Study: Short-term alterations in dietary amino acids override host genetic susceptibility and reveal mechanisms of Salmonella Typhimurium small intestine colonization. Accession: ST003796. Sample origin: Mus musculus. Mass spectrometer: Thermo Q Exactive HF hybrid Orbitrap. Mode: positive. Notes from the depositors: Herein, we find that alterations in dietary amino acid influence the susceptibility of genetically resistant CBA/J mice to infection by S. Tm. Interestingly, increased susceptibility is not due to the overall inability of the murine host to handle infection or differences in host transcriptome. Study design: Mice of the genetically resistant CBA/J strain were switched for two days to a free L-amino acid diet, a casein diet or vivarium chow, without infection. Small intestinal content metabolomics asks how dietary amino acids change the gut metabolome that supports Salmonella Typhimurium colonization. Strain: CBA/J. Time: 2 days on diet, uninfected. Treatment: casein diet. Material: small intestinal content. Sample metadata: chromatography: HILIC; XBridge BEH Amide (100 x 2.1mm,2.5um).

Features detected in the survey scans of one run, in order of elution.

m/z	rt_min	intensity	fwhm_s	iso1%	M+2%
74.096	25.02	3.9e6	1	-	-
494.812	25.04	5.9e5	1	-	-
118.086	25.05	5.7e5	3	-	-
102.128	25.05	4.9e5	7	-	-
74.096	25.07	3.9e6	1	-	-
118.086	25.08	5.7e5	3	-	-
494.812	25.09	8.4e5	1	-	-
494.812	25.15	5.4e5	1	-	-
494.812	25.22	5.4e5	1	-	-
118.086	25.23	5.7e5	3	-	-
494.812	25.24	8.6e5	1	-	-
118.086	25.28	5.7e5	5	-	-
102.128	25.30	5.0e5	12	-	-
74.096	25.33	4.0e6	1	-	-
74.096	25.35	3.9e6	1	-	-
118.086	25.36	5.3e5	2	-	-
494.812	25.40	5.2e5	1	-	-
102.128	25.40	4.9e5	6	-	-
74.096	25.41	4.0e6	1	-	-
74.096	25.44	3.9e6	2	-	-
118.086	25.46	5.2e5	1	-	-
74.096	25.48	3.9e6	1	-	-
118.086	25.50	5.6e5	2	-	-
118.086	25.51	5.5e5	2	-	-
74.096	25.52	3.9e6	2	-	-
494.812	25.54	6.0e5	1	-	-
118.086	25.58	5.5e5	4	-	-
102.128	25.61	5.1e5	12	-	-
494.812	25.64	9.3e5	1	13	-
118.086	25.64	5.3e5	2	-	-
118.086	25.66	5.3e5	2	-	-
494.812	25.71	6.8e5	1	-	-
118.086	25.72	5.2e5	5	-	-
494.812	25.74	7.6e5	1	-	-
102.128	25.79	5.2e5	1	-	-
494.812	25.87	4.7e5	1	-	-
118.086	25.89	5.2e5	4	-	-
102.128	25.90	5.6e5	7	-	-
494.812	25.92	5.3e5	1	-	-
118.086	25.95	5.2e5	2	-	-
494.812	25.97	5.1e5	1	-	-
118.086	26.01	5.1e5	3	-	-
494.812	26.04	5.3e5	1	11	-
118.086	26.05	5.0e5	2	-	-
118.086	26.10	4.9e5	3	-	-
102.128	26.12	5.2e5	3	-	-
118.086	26.14	4.9e5	2	-	-
102.128	26.17	5.3e5	2	-	-
118.086	26.18	5.0e5	3	-	-
102.128	26.20	5.4e5	3	-	-
118.086	26.23	4.7e5	1	-	-
102.128	26.28	5.7e5	3	-	-
118.086	26.28	4.9e5	3	-	-
118.086	26.33	4.9e5	3	-	-
494.812	26.34	5.9e5	1	-	-
102.128	26.35	5.3e5	2	-	-
102.128	26.41	5.7e5	7	-	-
118.086	26.41	4.8e5	4	-	-
118.086	26.45	4.9e5	3	-	-
92.037	26.49	5.0e5	2	-	-
102.128	26.50	5.4e5	2	-	-
118.086	26.51	4.7e5	5	-	-
494.812	26.57	5.7e5	1	-	-
118.086	26.58	4.7e5	3	-	-
102.128	26.61	5.8e5	2	-	-
494.812	26.63	7.5e5	1	-	-
102.128	26.67	5.9e5	5	-	-
118.086	26.68	4.8e5	5	-	-
102.128	26.70	5.9e5	2	-	-
102.128	26.72	5.7e5	2	-	-
102.128	26.74	5.7e5	2	-	-
102.128	26.79	5.8e5	3	-	-
494.812	26.79	4.8e5	1	-	-
102.128	26.82	5.9e5	4	-	-
118.086	26.83	4.8e5	3	-	-
494.812	26.89	6.4e5	1	-	-
102.128	26.92	6.0e5	4	-	-
102.128	26.96	6.0e5	5	-	-
102.128	27.03	5.9e5	2	-	-
102.128	27.08	6.0e5	2	-	-
92.037	27.09	5.8e5	2	-	-
102.128	27.11	6.0e5	2	-	-
102.128	27.14	6.0e5	3	-	-
102.128	27.17	6.0e5	2	-	-
92.037	27.24	5.6e5	12	-	-
102.128	27.24	6.2e5	1	-	-
102.128	27.28	6.4e5	3	-	-
102.128	27.35	6.3e5	4	-	-
102.128	27.42	6.3e5	3	-	-
102.128	27.49	6.3e5	1	-	-
102.128	27.52	6.6e5	3	-	-
102.128	27.59	6.7e5	2	-	-
102.128	27.63	6.5e5	2	-	-
102.128	27.66	6.5e5	4	-	-
102.128	27.67	6.5e5	2	-	-
102.128	27.68	6.3e5	1	-	-
102.128	27.72	6.8e5	5	-	-
92.037	27.73	6.2e5	13	-	-
102.128	27.78	6.6e5	3	-	-
102.128	27.82	6.7e5	1	-	-
